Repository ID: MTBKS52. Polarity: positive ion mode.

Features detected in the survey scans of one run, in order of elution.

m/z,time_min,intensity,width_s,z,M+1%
286.877,8.98,8.1e0,4,-,-
115.964,8.99,1.1e1,6,-,-
188.969,8.99,6.5e0,3,-,-
313.886,8.99,5.4e0,4,-,-
129.045,9.00,1.3e1,3,-,-
102.512,9.00,6.1e0,4,-,-
156.970,9.02,2.9e1,5,-,-
145.944,9.03,8.1e0,5,-,-
404.210,9.04,5.6e1,9,-,-
176.975,9.05,9.1e0,4,-,-
158.008,9.06,2.7e1,3,-,-
101.071,9.06,2.5e1,7,-,-
171.996,9.06,2.2e1,4,-,-
795.337,9.07,6.7e1,4,-,-
113.969,9.07,4.3e1,4,-,-
241.889,9.07,2.7e1,7,-,-
156.962,9.07,1.7e1,4,-,-
105.072,9.08,4.4e1,6,-,-
303.867,9.08,1.2e1,4,-,-
130.968,9.09,1.0e2,5,-,-
267.133,9.09,3.6e1,4,-,-
121.068,9.11,4.1e1,12,-,-
155.002,9.11,2.0e1,9,-,-
110.520,9.11,9.5e0,4,-,-
169.989,9.12,2.1e1,3,-,-
100.010,9.12,9.6e0,7,-,-
119.057,9.12,7.0e0,3,-,-
101.038,9.12,6.1e0,3,-,-
410.164,9.13,7.8e1,4,-,-
172.984,9.15,1.7e1,4,-,-
141.010,9.15,1.1e1,5,-,-
432.238,9.16,9.1e1,4,-,-
143.961,9.16,2.5e1,4,-,-
489.106,9.16,1.2e1,4,-,-
186.965,9.17,9.1e1,3,-,-
100.505,9.17,2.1e1,7,-,-
486.088,9.18,3.5e1,4,-,-
114.028,9.18,4.1e0,6,-,-
156.970,9.19,3.0e1,4,-,-
102.030,9.19,1.8e1,3,-,-
404.218,9.20,4.2e1,4,-,-
112.519,9.20,2.2e1,9,-,-
377.133,9.20,9.3e0,3,-,-
419.228,9.22,6.8e1,11,-,-
113.969,9.22,4.7e1,6,-,-
112.015,9.23,8.8e1,8,-,-
159.959,9.23,2.5e1,7,-,-
117.947,9.24,6.1e0,6,-,-
113.961,9.25,3.2e1,4,-,-
158.003,9.25,3.0e1,7,-,-
143.964,9.25,2.2e1,8,-,-
141.960,9.27,7.3e1,9,-,-
151.974,9.27,5.1e0,5,-,-
139.022,9.28,1.6e1,4,-,-
129.043,9.28,1.1e1,5,-,-
101.049,9.28,1.1e1,5,-,-
284.907,9.28,8.1e0,5,-,-
128.956,9.28,5.1e1,8,-,-
112.511,9.28,1.0e1,5,-,-
156.969,9.30,2.3e1,5,-,-
112.957,9.33,7.9e0,3,-,-
145.924,9.34,1.0e1,6,-,-
142.990,9.34,1.0e1,4,-,-
111.514,9.35,2.3e1,3,-,-
102.027,9.35,1.8e1,5,-,-
185.987,9.35,9.1e0,8,-,-
148.982,9.35,4.1e0,3,-,-
182.981,9.36,3.3e1,3,-,-
110.021,9.37,6.1e1,7,-,-
113.015,9.37,1.8e1,4,-,-
184.989,9.38,4.6e1,4,-,-
119.058,9.38,3.0e0,6,-,-
159.971,9.39,3.0e1,7,-,-
139.037,9.39,1.0e1,4,-,-
130.971,9.40,9.0e1,17,-,-
130.016,9.42,1.3e1,7,-,-
204.970,9.43,6.9e0,4,-,-
113.967,9.44,5.1e1,26,-,-
241.907,9.44,1.9e1,4,-,-
140.998,9.44,1.6e1,9,-,-
199.990,9.47,1.5e1,4,-,-
282.915,9.47,1.1e1,7,-,-
110.521,9.47,9.1e0,3,-,-
139.026,9.48,1.4e1,3,-,-
109.518,9.49,4.1e0,7,-,-
140.958,9.50,9.1e0,4,-,-
111.981,9.51,1.3e1,7,-,-
112.949,9.51,9.1e0,5,-,-
114.972,9.52,9.9e0,6,-,-
101.016,9.52,6.1e0,6,-,-
109.030,9.53,6.1e0,4,-,-
158.007,9.54,3.3e1,10,-,-
101.070,9.54,2.0e1,5,-,-
254.909,9.54,8.1e0,6,-,-
165.971,9.54,6.0e0,5,-,-
184.987,9.55,4.7e1,4,-,-
186.966,9.56,1.0e2,5,-,-
112.520,9.56,2.1e1,3,-,-
110.519,9.57,1.1e1,4,-,-
141.010,9.57,1.1e1,5,-,-
141.963,9.58,6.0e1,5,-,-
182.981,9.61,4.5e1,8,-,-
100.509,9.61,2.7e1,14,-,-
159.964,9.61,2.3e1,7,-,-
114.981,9.61,6.1e0,6,-,-
111.984,9.61,1.6e1,7,-,-
201.008,9.61,1.2e1,8,-,-
157.033,9.62,6.7e0,5,-,-
111.978,9.64,1.3e1,5,-,-
143.957,9.67,1.8e1,4,-,-
112.960,9.67,1.5e1,5,-,-
144.992,9.67,1.1e1,6,-,-
141.967,9.69,7.1e1,6,-,-
111.519,9.70,2.5e1,7,-,-
176.972,9.71,8.1e0,6,-,-
143.964,9.72,2.5e1,2,-,-
102.017,9.73,1.6e1,6,-,-
115.957,9.73,5.1e0,4,-,-
112.978,9.74,8.1e0,6,-,-
130.971,9.77,7.7e1,28,-,-
110.019,9.77,6.5e1,24,-,-
126.962,9.78,8.1e0,3,-,-
124.973,9.79,4.1e0,6,-,-
153.978,9.80,1.1e1,6,-,-
101.519,9.80,6.1e0,4,-,-
313.895,9.80,5.2e0,4,-,-
186.962,9.81,8.9e1,8,-,-
186.970,9.82,9.8e1,4,-,-
201.008,9.82,1.4e1,4,-,-
111.529,9.83,2.1e1,4,-,-
119.046,9.85,5.1e0,5,-,-
110.518,9.86,9.1e0,4,-,-
102.038,9.86,8.8e0,5,-,-
193.930,9.86,3.0e0,3,-,-
154.989,9.88,3.0e1,5,-,-
221.047,9.88,7.9e0,4,-,-
113.017,9.88,2.1e1,12,-,-
143.990,9.88,7.1e0,5,-,-
275.883,9.88,7.0e0,3,-,-
111.524,9.89,2.3e1,3,-,-
140.998,9.90,1.3e1,4,-,-
102.529,9.90,4.1e0,7,-,-
101.069,9.91,2.3e1,2,-,-
117.954,9.91,6.1e0,3,-,-
151.968,9.91,5.1e0,2,-,-
153.999,9.92,1.5e1,4,-,-
188.979,9.92,6.1e0,7,-,-
174.968,9.92,5.1e0,4,-,-
147.977,9.93,1.0e1,5,-,-
186.966,9.94,9.7e1,9,-,-
243.884,9.95,1.2e1,6,-,-
130.011,9.96,1.5e1,6,-,-
158.012,9.97,3.1e1,3,-,-
117.950,9.97,5.1e0,3,-,-
184.100,9.97,4.6e0,5,-,-
112.019,9.98,1.0e2,79,-,-
159.966,9.98,2.6e1,6,-,-
101.066,9.98,8.3e0,4,-,-
144.981,9.99,1.1e1,3,-,-
208.959,9.99,8.1e0,5,-,-
102.032,10.01,1.3e1,3,-,-
115.959,10.01,6.6e0,3,-,-
129.061,10.01,6.1e0,4,-,-
114.975,10.02,8.1e0,4,-,-
184.000,10.02,4.1e0,4,-,-
128.956,10.03,3.5e1,17,-,-
141.008,10.03,1.6e1,4,-,-
112.516,10.04,2.7e1,9,-,-
236.944,10.05,1.5e1,6,-,-
111.678,10.05,5.1e0,5,-,-
111.976,10.05,1.2e1,6,-,-
141.960,10.07,5.1e1,4,-,-
144.987,10.07,9.1e0,5,-,-
224.003,10.07,7.5e0,5,-,-
110.020,10.08,6.1e1,7,-,-
100.508,10.08,3.0e1,11,-,-
141.966,10.10,7.9e1,7,-,-
115.964,10.10,1.1e1,5,-,-
113.968,10.12,4.7e1,19,-,-
159.966,10.12,1.9e1,9,-,-
100.514,10.13,2.6e1,6,-,-
100.010,10.13,1.0e1,5,-,-
200.016,10.15,6.4e0,4,-,-
112.521,10.16,2.5e1,6,-,-
153.981,10.16,1.9e1,4,-,-
113.009,10.16,1.4e1,7,-,-
101.059,10.16,1.3e1,8,-,-
140.997,10.16,1.6e1,4,-,-
165.978,10.17,6.1e0,5,-,-
184.986,10.20,5.4e1,6,-,-
172.972,10.20,2.4e1,4,-,-
130.013,10.20,1.2e1,4,-,-
337.243,10.21,5.7e1,5,-,-
111.860,10.21,4.1e0,4,-,-
153.990,10.22,1.3e1,4,-,-
114.019,10.24,7.8e0,7,-,-
114.975,10.25,8.1e0,3,-,-
113.024,10.27,1.8e1,5,-,-
109.015,10.27,4.1e0,9,-,-
113.966,10.28,4.8e1,11,-,-
